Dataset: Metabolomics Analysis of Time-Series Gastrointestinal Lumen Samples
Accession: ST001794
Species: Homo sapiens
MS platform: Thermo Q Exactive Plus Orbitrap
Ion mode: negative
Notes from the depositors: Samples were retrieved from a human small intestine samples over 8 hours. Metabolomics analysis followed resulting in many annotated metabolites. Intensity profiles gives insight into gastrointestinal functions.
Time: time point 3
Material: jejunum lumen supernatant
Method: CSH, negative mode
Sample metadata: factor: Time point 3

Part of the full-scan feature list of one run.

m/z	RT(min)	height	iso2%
696.4857	5.67	1.1e5	-
211.2259	5.68	2.5e5	-
344.9782	5.68	1.0e5	-
157.0854	5.68	9.9e4	-
599.4989	5.69	6.9e5	-
575.4801	5.69	5.0e5	-
142.0187	5.69	4.0e5	-
536.5030	5.69	2.7e5	-
469.2642	5.70	2.2e5	-
777.5632	5.70	1.2e5	-
213.1336	5.70	1.6e5	-
215.0669	5.70	7.4e4	-
211.0660	5.71	9.1e4	-
116.0238	5.72	9.9e4	-
146.9643	5.72	9.6e4	-
220.0189	5.73	1.3e5	-
218.0053	5.73	1.1e5	-
240.9444	5.74	1.1e5	-
366.9923	5.75	8.6e4	-
364.8881	5.75	1.1e5	-
409.2433	5.75	9.7e4	-
213.0885	5.76	1.8e5	-
284.9894	5.76	9.9e4	-
212.1008	5.76	1.8e5	-
334.1055	5.76	1.1e5	-
137.0260	5.77	1.6e5	-
598.4956	5.78	2.4e5	-
211.2241	5.78	1.5e5	-
446.2218	5.78	9.4e4	-
212.0408	5.80	9.5e4	-
382.9141	5.80	9.7e4	-
114.9347	5.82	1.0e5	-
626.3355	5.82	1.5e5	-
304.2111	5.82	1.1e5	-
143.0197	5.82	1.1e5	-
116.9269	5.83	1.2e5	-
213.0887	5.83	1.7e5	-
486.8988	5.83	9.2e4	-
199.1692	5.84	1.2e5	-
215.0807	5.84	9.9e4	-
